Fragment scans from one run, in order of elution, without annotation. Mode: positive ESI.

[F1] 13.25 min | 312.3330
- Intense (>50%): 312.3330
- Moderate (10-50%): 116.1109
- Faint (<10%): 71.0906 / 72.0476 / 81.0746 / 85.1051 / 87.0690 / 100.0801 / 102.0950 / 114.0931 / 117.1132 / 130.1255 / 144.1403

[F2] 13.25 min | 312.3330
- Intense (>50%): 312.3332
- Moderate (10-50%): 116.1107
- Faint (<10%): 72.0476 / 100.0797 / 102.0949 / 117.1122 / 128.1101 / 130.1276 / 144.1433

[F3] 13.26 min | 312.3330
- Intense (>50%): 312.3329
- Moderate (10-50%): 116.1108
- Faint (<10%): 71.0889 / 72.0477 / 85.1033 / 100.0797 / 102.0952 / 114.0955 / 117.1146 / 130.1259 / 144.1421

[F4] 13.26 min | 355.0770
- Intense (>50%): 73.0501 / 250.9728 / 313.3358
- Moderate (10-50%): 74.0489 / 166.9913 / 199.9686 / 251.9729 / 252.9527 / 254.9344 / 267.0069 / 268.0107 / 268.9790 / 269.0104 / 314.3380

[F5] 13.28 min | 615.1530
- Intense (>50%): 615.1515
- Faint (<10%): 223.0888 / 269.0067 / 283.0546

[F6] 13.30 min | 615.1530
- Intense (>50%): 615.1517
- Faint (<10%): 73.0499 / 136.0649 / 223.0848 / 267.0052 / 269.0016 / 270.9989 / 283.0546

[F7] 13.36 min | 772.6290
- Intense (>50%): 89.0625 / 133.0898
- Moderate (10-50%): 85.1052 / 177.1183
- Faint (<10%): 71.0889 / 83.0875 / 87.0494 / 97.1023 / 111.1213 / 134.0931 / 169.1984

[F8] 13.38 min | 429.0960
- Intense (>50%): 147.0693 / 230.2548
- Moderate (10-50%): 73.0498 / 148.0682 / 149.0498 / 150.0508 / 207.0383 / 212.2442 / 231.2561 / 324.9909 / 415.1550 / 416.1549
- Faint (<10%): 325.9953 / 415.1355

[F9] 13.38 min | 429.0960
- Intense (>50%): 147.0704 / 230.2532
- Moderate (10-50%): 73.0506 / 149.0510 / 207.0391 / 209.0187 / 212.2411 / 231.2587 / 324.9937 / 325.9974 / 341.0233 / 342.0237 / 401.1443 / 415.1535

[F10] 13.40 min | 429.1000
- Intense (>50%): 230.2547 / 415.1555
- Moderate (10-50%): 73.0506 / 147.0691 / 149.0481 / 203.0006 / 212.2465 / 324.9992 / 341.0305 / 416.1642
- Faint (<10%): 96.0854 / 131.0357 / 136.1314 / 325.9917

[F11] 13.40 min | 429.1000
- Intense (>50%): 73.0501 / 147.0709 / 149.0501 / 230.2539 / 324.9933 / 415.1595 / 416.1650
- Moderate (10-50%): 207.0419 / 212.2399 / 225.0479 / 231.2531 / 325.9936 / 326.9785 / 341.0211

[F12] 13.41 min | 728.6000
- Intense (>50%): 89.0632 / 133.0895
- Moderate (10-50%): 85.1048
- Faint (<10%): 71.0893 / 83.0895 / 87.0478 / 97.1041 / 99.1196 / 111.1203 / 117.0946 / 177.1189

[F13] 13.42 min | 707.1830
- Intense (>50%): 707.1829
- Faint (<10%): 281.0588 / 283.0583 / 343.0190 / 539.3378

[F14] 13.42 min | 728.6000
- Intense (>50%): 89.0629 / 133.0899
- Moderate (10-50%): 85.1057
- Faint (<10%): 71.0884 / 73.0680 / 87.0479 / 90.0649 / 97.1053 / 111.1208 / 117.0932 / 131.0751 / 177.1191

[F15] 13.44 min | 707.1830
- Intense (>50%): 707.1815
- Faint (<10%): 165.1286 / 207.0423 / 211.0115 / 225.0660 / 267.0085 / 354.3848 / 357.0772 / 530.3605 / 539.3293 / 541.3582 / 555.2253 / 690.3046 / 705.5473

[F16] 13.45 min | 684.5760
- Intense (>50%): 89.0627
- Moderate (10-50%): 85.1042 / 133.0899 / 177.1186
- Faint (<10%): 71.0889 / 73.0692 / 83.0901 / 87.0484 / 90.0680 / 97.1041 / 99.1182 / 117.0961 / 131.0734 / 402.1694

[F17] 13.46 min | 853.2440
- Intense (>50%): 853.2421
- Faint (<10%): 269.0031 / 281.0585 / 283.0589 / 343.0368 / 357.0760 / 686.3434 / 687.3472

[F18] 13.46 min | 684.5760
- Intense (>50%): 89.0625 / 133.0897
- Moderate (10-50%): 71.0885 / 85.1051 / 177.1166
- Faint (<10%): 83.0895 / 87.0487 / 97.1052 / 99.1206 / 113.1349 / 117.0957 / 131.0742 / 484.2141

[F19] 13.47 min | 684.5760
- Intense (>50%): 89.0630 / 133.0898
- Moderate (10-50%): 85.1043 / 177.1153
- Faint (<10%): 71.0881 / 83.0883 / 87.0472 / 90.0659 / 97.1033 / 117.0937 / 131.0734 / 134.0941 / 135.1080

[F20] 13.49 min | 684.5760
- Intense (>50%): 89.0635 / 133.0909
- Moderate (10-50%): 85.1050
- Faint (<10%): 71.0898 / 87.0472 / 90.0697 / 97.1051 / 99.1223 / 111.1208 / 113.1404 / 117.0949 / 177.1158

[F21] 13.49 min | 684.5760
- Intense (>50%): 89.0632
- Moderate (10-50%): 85.1047 / 133.0898
- Faint (<10%): 71.0883 / 87.0499 / 97.1039 / 99.1221 / 111.1194 / 136.0781 / 177.1167 / 227.2062

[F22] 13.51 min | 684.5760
- Intense (>50%): 89.0631 / 133.0905
- Moderate (10-50%): 71.0891 / 85.1043
- Faint (<10%): 73.0683 / 97.1075 / 111.1168 / 117.0927 / 136.0784 / 327.0908 / 341.0197 / 495.2982 / 496.2890 / 559.3946

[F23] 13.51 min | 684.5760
- Intense (>50%): 89.0635 / 133.0911
- Moderate (10-50%): 85.1056
- Faint (<10%): 69.0749 / 71.0906 / 87.0478 / 90.0657 / 111.1205 / 136.0858 / 177.1185 / 185.1322 / 402.1970 / 495.2921 / 529.2698

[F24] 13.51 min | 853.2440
- Intense (>50%): 853.2444
- Faint (<10%): 282.0575 / 283.0544 / 327.0036 / 343.0155 / 345.0230 / 356.0837 / 357.0780 / 358.0785 / 384.1391 / 547.4814 / 686.3452 / 687.3390 / 757.2176

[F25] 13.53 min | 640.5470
- Intense (>50%): 89.0630
- Moderate (10-50%): 71.0900 / 85.1043 / 133.0909 / 177.1152
- Faint (<10%): 73.0667 / 87.0468 / 90.0717 / 97.1057 / 117.0961 / 438.2093 / 440.1999 / 472.1819 / 472.2098

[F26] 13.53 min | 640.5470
- Intense (>50%): 89.0639 / 133.0906
- Moderate (10-50%): 85.1046
- Faint (<10%): 71.0889 / 83.0880 / 87.0472 / 97.1047 / 111.1191 / 117.0954 / 177.1175 / 333.1405 / 438.2001 / 474.1917

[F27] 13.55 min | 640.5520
- Intense (>50%): 89.0637
- Moderate (10-50%): 85.1050 / 133.0890
- Faint (<10%): 71.0895 / 83.0895 / 97.1047 / 99.1180 / 177.1162 / 438.2054 / 472.1967 / 474.1974 / 534.9530

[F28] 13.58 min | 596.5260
- Intense (>50%): 89.0636
- Moderate (10-50%): 85.1053 / 133.0910
- Faint (<10%): 71.0895 / 87.0474 / 97.1031 / 111.1207 / 117.0966 / 177.1168

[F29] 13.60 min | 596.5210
- Intense (>50%): 89.0633
- Moderate (10-50%): 83.0877 / 85.1058 / 133.0903
- Faint (<10%): 71.0898 / 90.0641 / 97.1034 / 134.0901 / 177.1163 / 283.0442 / 406.1190

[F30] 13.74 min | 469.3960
- Intense (>50%): 469.3964
- Moderate (10-50%): 280.1021
- Faint (<10%): 165.9810 / 172.0129 / 173.0263 / 197.9476 / 228.9148 / 253.0861 / 261.8964 / 278.0989 / 279.1022 / 281.1057 / 314.0911 / 315.0990

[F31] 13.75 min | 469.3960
- Intense (>50%): 469.3964
- Moderate (10-50%): 280.1004
- Faint (<10%): 172.0197 / 173.0270 / 197.9464 / 228.9135 / 229.9165 / 230.9160 / 253.0864 / 261.8925 / 268.1040 / 278.0915 / 281.1058 / 314.0895

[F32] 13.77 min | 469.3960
- Intense (>50%): 469.3972
- Moderate (10-50%): 197.9482 / 228.9123 / 261.8926 / 280.1028
- Faint (<10%): 173.0136 / 199.9448 / 215.9580 / 253.0902 / 278.1088 / 279.0952 / 279.9031 / 281.1057 / 314.0897

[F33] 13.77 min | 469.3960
- Intense (>50%): 469.3956
- Moderate (10-50%): 197.9479 / 228.9115 / 261.8950 / 280.1018
- Faint (<10%): 166.9886 / 173.0277 / 215.9576 / 251.0762 / 253.0892 / 263.8910 / 280.1838 / 281.1040 / 314.0898

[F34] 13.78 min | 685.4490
- Intense (>50%): 685.4503
- Faint (<10%): 348.2338 / 389.2763 / 483.1065 / 485.4092 / 495.2726 / 496.2998 / 518.0702 / 530.2662 / 574.5280 / 592.8097 / 625.4374 / 652.4122 / 654.4225

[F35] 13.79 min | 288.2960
- Intense (>50%): 88.0796
- Moderate (10-50%): 70.0719 / 102.0955 / 106.0890
- Faint (<10%): 68.0521 / 107.0246 / 111.0501 / 149.0892 / 151.1292 / 178.9732 / 179.0045 / 180.0975 / 250.9754 / 252.9450

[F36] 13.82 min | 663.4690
- Intense (>50%): 383.1476 / 439.2107 / 495.2742
- Moderate (10-50%): 327.0845 / 384.1517 / 440.2148 / 496.2774 / 551.3372
- Faint (<10%): 328.0862 / 497.2819 / 552.3433

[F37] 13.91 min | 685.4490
- Intense (>50%): 685.4500
- Faint (<10%): 147.0995 / 149.1369 / 226.0485 / 289.2299 / 342.1675 / 484.3005 / 496.2906 / 528.2141 / 530.2719 / 539.4195 / 563.2942 / 607.4127 / 669.4677

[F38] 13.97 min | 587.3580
- Intense (>50%): 385.1785 / 419.1669
- Moderate (10-50%): 224.0534 / 278.1025 / 373.1792 / 386.1820 / 387.1768 / 420.1700 / 421.1655
- Faint (<10%): 225.0588 / 280.1053 / 358.1662 / 374.1814 / 375.1774

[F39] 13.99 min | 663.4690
- Intense (>50%): 383.1490 / 439.2121 / 495.2764
- Moderate (10-50%): 327.0848 / 440.2159 / 496.2795 / 551.3409
- Faint (<10%): 328.0881 / 384.1528 / 552.3427

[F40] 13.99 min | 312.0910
- Intense (>50%): 107.0894 / 115.9596 / 171.0292
- Moderate (10-50%): 91.0594 / 93.0739 / 116.9825 / 117.9852 / 159.0089 / 170.0199 / 173.0293 / 174.0023 / 251.0971 / 268.0901 / 278.0990

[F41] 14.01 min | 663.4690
- Intense (>50%): 383.1486 / 439.2134 / 495.2758
- Moderate (10-50%): 327.0863 / 440.2157 / 496.2790 / 551.3397
- Faint (<10%): 328.0934 / 384.1526

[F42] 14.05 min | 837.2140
- Intense (>50%): 837.2108
- Faint (<10%): 837.5827

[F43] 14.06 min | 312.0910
- Intense (>50%): 91.0571 / 107.0890 / 171.0290 / 173.0274
- Moderate (10-50%): 79.0588 / 96.9125 / 105.0763 / 115.9622 / 117.9903 / 128.9782 / 140.9806 / 142.9979 / 157.0116 / 278.1053

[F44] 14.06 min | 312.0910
- Intense (>50%): 79.0567 / 91.0571 / 105.0740 / 107.0892 / 171.0276 / 278.1048 / 280.1015
- Moderate (10-50%): 85.0163 / 88.0799 / 102.9477 / 120.0843 / 172.0127 / 173.0286 / 197.0462

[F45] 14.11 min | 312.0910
- Intense (>50%): 105.0768 / 107.0885 / 171.0258
- Moderate (10-50%): 79.0580 / 91.0588 / 95.0868 / 108.0901 / 115.9625 / 117.9866 / 140.9772 / 142.9953 / 168.9968 / 170.0132 / 278.0986

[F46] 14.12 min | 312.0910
- Intense (>50%): 79.0576 / 91.0576 / 105.0740 / 107.0913 / 115.9608 / 170.0179 / 171.0289
- Moderate (10-50%): 117.9587 / 128.9805 / 142.9727 / 154.9970 / 172.0159 / 278.1043 / 280.1014

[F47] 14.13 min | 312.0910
- Intense (>50%): 107.0891 / 115.9603 / 171.0274 / 280.1057
- Moderate (10-50%): 81.0718 / 105.0731 / 129.9868 / 140.9754 / 155.0029 / 170.0169 / 173.0271 / 211.0259 / 251.0939 / 278.1110

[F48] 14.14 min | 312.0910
- Intense (>50%): 79.0573 / 91.0582 / 107.0906 / 115.9593
- Moderate (10-50%): 93.0742 / 105.0758 / 106.0809 / 117.9877 / 140.9780 / 141.9718 / 171.0274 / 173.0308 / 253.0862 / 278.1084

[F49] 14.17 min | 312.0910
- Intense (>50%): 107.0902 / 171.0269
- Moderate (10-50%): 79.0580 / 91.0573 / 93.0728 / 105.0734 / 115.9601 / 144.9937 / 148.9426 / 155.9896 / 157.0183 / 158.0139 / 224.0561 / 278.1026

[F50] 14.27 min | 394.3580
- Intense (>50%): 134.1005 / 394.3557
- Moderate (10-50%): 322.2582
- Faint (<10%): 106.0697 / 135.1052 / 323.2687

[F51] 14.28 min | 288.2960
- Intense (>50%): 88.0795 / 106.0903
- Moderate (10-50%): 70.0681 / 102.0908 / 107.0914 / 178.9969 / 205.0232 / 238.8977 / 252.9483 / 288.2945
- Faint (<10%): 68.0523 / 71.0912 / 161.1281 / 270.3002

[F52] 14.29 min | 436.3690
- Intense (>50%): 91.0578
- Moderate (10-50%): 166.0816 / 181.1061
- Faint (<10%): 92.0617 / 106.0691 / 165.0742

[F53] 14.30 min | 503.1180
- Intense (>50%): 281.0581
- Moderate (10-50%): 73.0494 / 147.0704 / 148.0715 / 149.0486 / 149.0651 / 248.9968 / 265.0266 / 266.0263 / 282.0608 / 326.9716
- Faint (<10%): 267.0240 / 283.0598 / 328.9673

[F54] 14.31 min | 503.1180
- Intense (>50%): 281.0588
- Moderate (10-50%): 73.0503 / 147.0700 / 149.0476 / 248.9939 / 265.0241 / 282.0595 / 320.1525 / 326.9734 / 332.1433
- Faint (<10%): 266.0249 / 327.9725 / 328.9711 / 487.3076

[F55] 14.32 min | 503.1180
- Intense (>50%): 281.0587
- Moderate (10-50%): 147.0704 / 149.0496 / 248.9913 / 265.0236 / 282.0586 / 320.1518 / 326.9684
- Faint (<10%): 148.0737 / 150.0493 / 215.0535 / 267.0208 / 327.9769 / 328.9735

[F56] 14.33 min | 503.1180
- Intense (>50%): 281.0564
- Moderate (10-50%): 147.0701 / 149.0518 / 265.0250 / 326.9729 / 328.9692 / 332.1524 / 366.1391
- Faint (<10%): 73.0490 / 151.0498 / 248.9948 / 282.0552 / 320.1523 / 341.0310

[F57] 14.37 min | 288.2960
- Intense (>50%): 88.0788 / 106.0903
- Moderate (10-50%): 70.0681 / 150.9392 / 248.9937 / 270.2782
- Faint (<10%): 85.1050 / 86.0617 / 91.0554 / 103.0907 / 106.1153 / 244.2668 / 247.0080 / 251.0796

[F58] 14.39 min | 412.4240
- Intense (>50%): 230.2539
- Moderate (10-50%): 159.0274 / 171.0275 / 212.2433 / 231.2581
- Faint (<10%): 95.0887 / 107.0884 / 116.9795 / 205.0178 / 227.2078

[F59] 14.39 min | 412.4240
- Intense (>50%): 230.2536
- Moderate (10-50%): 159.0264 / 171.0281 / 212.2425 / 231.2577
- Faint (<10%): 107.0897 / 116.9801 / 150.9675 / 205.0191 / 227.2063

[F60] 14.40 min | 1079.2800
- Intense (>50%): 1079.2811
- Faint (<10%): 1077.2814

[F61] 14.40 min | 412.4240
- Intense (>50%): 230.2540
- Moderate (10-50%): 159.0274 / 171.0272 / 212.2429 / 227.2072 / 231.2563
- Faint (<10%): 95.0879 / 107.0882 / 109.1050 / 116.9766 / 205.0155 / 213.2466

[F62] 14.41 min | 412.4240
- Intense (>50%): 230.2539
- Moderate (10-50%): 212.2434 / 231.2570
- Faint (<10%): 95.0891 / 159.0273 / 171.0271 / 205.0158 / 227.2064 / 394.4111

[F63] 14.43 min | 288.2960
- Intense (>50%): 88.0800 / 106.0906
- Moderate (10-50%): 70.0680 / 145.0036 / 251.0379 / 267.0141 / 270.2851 / 288.2997
- Faint (<10%): 68.0557 / 106.0150 / 137.0760 / 178.9727 / 244.2085 / 248.9948

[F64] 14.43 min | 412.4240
- Intense (>50%): 230.2537
- Moderate (10-50%): 212.2426 / 231.2561
- Faint (<10%): 95.0886 / 159.0284 / 171.0278 / 205.0170 / 227.2056

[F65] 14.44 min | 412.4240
- Intense (>50%): 230.2545
- Moderate (10-50%): 212.2432 / 227.2067 / 231.2562
- Faint (<10%): 95.0889 / 159.0276 / 171.0277 / 213.2470

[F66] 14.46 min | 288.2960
- Intense (>50%): 88.0799 / 106.0905
- Moderate (10-50%): 70.0693 / 89.0868 / 102.0963 / 107.0928 / 225.0280 / 248.9991 / 250.9780 / 288.2959
- Faint (<10%): 85.1041 / 88.1015 / 178.9714 / 244.2814

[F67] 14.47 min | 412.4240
- Intense (>50%): 230.2536
- Moderate (10-50%): 212.2439 / 231.2600
- Faint (<10%): 95.0889 / 107.0900 / 116.9785 / 159.0307 / 171.0277 / 173.0243 / 205.0178 / 226.2196 / 227.2063

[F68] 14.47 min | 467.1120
- Intense (>50%): 467.1083
- Faint (<10%): 73.0525 / 105.0710 / 111.0310 / 132.1355 / 168.9919 / 224.0656 / 230.2436 / 230.2567 / 270.2523 / 271.2949 / 298.3034 / 299.3225 / 374.3073

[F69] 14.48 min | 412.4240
- Intense (>50%): 230.2545
- Moderate (10-50%): 159.0270 / 212.2410 / 227.2057 / 231.2554
- Faint (<10%): 81.0750 / 107.0902 / 116.0552 / 116.9787 / 171.0291 / 205.0117 / 213.2443 / 228.2092

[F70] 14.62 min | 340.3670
- Intense (>50%): 340.3638
- Moderate (10-50%): 88.0780 / 95.0864 / 102.0944
- Faint (<10%): 57.0594 / 83.0909 / 84.0864 / 94.0777 / 120.0892 / 133.1079 / 153.0451 / 183.0266 / 200.2048 / 248.9878

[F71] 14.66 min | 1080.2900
- Intense (>50%): 1080.2812
- Faint (<10%): 1078.2821

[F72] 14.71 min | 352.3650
- Intense (>50%): 352.3654
- Moderate (10-50%): 86.0997
- Faint (<10%): 140.1100 / 142.1277 / 156.1430

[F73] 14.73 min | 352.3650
- Intense (>50%): 352.3654
- Moderate (10-50%): 86.1000
- Faint (<10%): 84.0826 / 87.1026 / 112.0799 / 140.1090 / 142.1281 / 156.1438

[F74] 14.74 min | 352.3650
- Intense (>50%): 352.3649
- Moderate (10-50%): 86.1001
- Faint (<10%): 84.0844 / 87.1026 / 112.0800 / 140.1105 / 142.1279 / 156.1435

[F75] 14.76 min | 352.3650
- Intense (>50%): 352.3655
- Moderate (10-50%): 86.0999
- Faint (<10%): 69.0719 / 84.0858 / 87.1039 / 112.0790 / 140.1113 / 142.1291 / 156.1446 / 170.1599 / 212.0077 / 213.0034

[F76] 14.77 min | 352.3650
- Intense (>50%): 352.3663
- Moderate (10-50%): 86.1005
- Faint (<10%): 140.1148 / 142.1301 / 156.1408 / 212.0129 / 229.0362

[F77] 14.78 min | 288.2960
- Intense (>50%): 88.0797 / 106.0909
- Moderate (10-50%): 70.0687 / 148.0914
- Faint (<10%): 85.1051 / 90.0833 / 103.9622 / 132.9930 / 149.0891 / 151.1227 / 160.1103 / 205.0195 / 249.0009 / 270.2853

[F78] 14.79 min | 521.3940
- Intense (>50%): 332.1494 / 334.1505
- Moderate (10-50%): 320.1508 / 322.1460 / 333.1514 / 335.1482 / 366.1378 / 367.1413 / 368.1375
- Faint (<10%): 127.1143 / 171.0245 / 172.0353 / 223.0453 / 321.1562

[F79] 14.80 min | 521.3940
- Intense (>50%): 332.1488 / 334.1489
- Moderate (10-50%): 170.0134 / 320.1481 / 322.1499 / 333.1569 / 366.1382 / 368.1377
- Faint (<10%): 127.1141 / 224.0496 / 225.0761 / 253.0910 / 321.1569 / 335.1531

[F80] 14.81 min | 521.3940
- Intense (>50%): 332.1514 / 334.1502
- Moderate (10-50%): 127.1155 / 170.0187 / 224.0481 / 320.1511 / 322.1527 / 333.1553 / 335.1551 / 366.1413 / 368.1389
- Faint (<10%): 171.0221 / 321.1516 / 330.1350

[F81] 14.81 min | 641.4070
- Intense (>50%): 427.2259 / 439.2258 / 473.2147
- Moderate (10-50%): 428.2348 / 429.2266 / 440.2366 / 441.2272 / 474.2218 / 475.2149
- Faint (<10%): 224.0548 / 225.0637 / 278.1023 / 430.2384 / 442.2350

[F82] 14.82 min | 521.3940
- Intense (>50%): 332.1503 / 334.1484
- Moderate (10-50%): 170.0180 / 172.0345 / 320.1480 / 322.1459 / 330.1372 / 333.1554 / 366.1429 / 368.1379
- Faint (<10%): 127.1187 / 225.0495 / 321.1571 / 335.1562

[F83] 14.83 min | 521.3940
- Intense (>50%): 332.1505 / 334.1490
- Moderate (10-50%): 224.0527 / 320.1507 / 322.1492 / 333.1540 / 335.1487 / 366.1404 / 368.1373
- Faint (<10%): 170.0184 / 172.0152 / 172.0387 / 210.0382 / 253.0928

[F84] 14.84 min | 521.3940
- Intense (>50%): 332.1506 / 334.1494
- Moderate (10-50%): 170.0172 / 224.0541 / 320.1491 / 322.1515 / 333.1541 / 366.1410 / 368.1392
- Faint (<10%): 172.0280 / 252.0876 / 253.0912 / 255.1038 / 367.1404

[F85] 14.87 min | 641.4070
- Intense (>50%): 427.2258 / 439.2259 / 473.2146
- Moderate (10-50%): 224.0554 / 428.2355 / 429.2284 / 440.2350 / 441.2243 / 474.2198 / 475.2143
- Faint (<10%): 225.0636 / 332.1474 / 430.2374 / 476.2173

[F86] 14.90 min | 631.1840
- Intense (>50%): 631.1840
- Faint (<10%): 239.1017 / 244.2803 / 250.1045 / 267.0144 / 281.0514 / 297.2555 / 319.2319 / 343.0187 / 346.1673 / 403.2393 / 442.2523 / 591.4279 / 621.2233

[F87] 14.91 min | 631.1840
- Intense (>50%): 631.1840
- Faint (<10%): 141.0729 / 269.0012 / 279.0931 / 283.0564 / 295.2234 / 321.1767 / 371.2525 / 373.1709 / 404.9865 / 441.2221 / 442.2398 / 485.2568 / 626.6024

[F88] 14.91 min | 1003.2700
- Intense (>50%): 1003.2639
- Faint (<10%): 848.4745

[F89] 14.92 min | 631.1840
- Intense (>50%): 631.1846
- Faint (<10%): 115.0860 / 186.0583 / 242.1434 / 282.0675 / 283.0646 / 323.1676 / 323.1938 / 345.0255 / 353.2269 / 399.0275 / 453.2252 / 539.4533 / 613.4064

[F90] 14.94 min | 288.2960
- Intense (>50%): 70.0685 / 88.0809 / 106.0894
- Moderate (10-50%): 79.0586 / 205.0186 / 222.9469 / 270.2859 / 288.2990
- Faint (<10%): 71.0645 / 71.0910 / 154.9928 / 173.0385 / 232.2122 / 252.9611

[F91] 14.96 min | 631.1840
- Intense (>50%): 631.1835
- Moderate (10-50%): 323.1870
- Faint (<10%): 134.0643 / 194.1531 / 210.0183 / 239.0699 / 270.9852 / 333.1756 / 400.9983 / 442.2361 / 443.2400 / 474.4084 / 476.2367 / 570.4695

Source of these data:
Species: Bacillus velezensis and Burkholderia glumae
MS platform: Xevo G2 Q-Tof
Preparation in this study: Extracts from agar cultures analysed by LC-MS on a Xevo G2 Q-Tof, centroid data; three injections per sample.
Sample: treatment: co-culture with B. glumae; setting: interaction zone
Project: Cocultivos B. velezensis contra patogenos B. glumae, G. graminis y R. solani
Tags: coculture
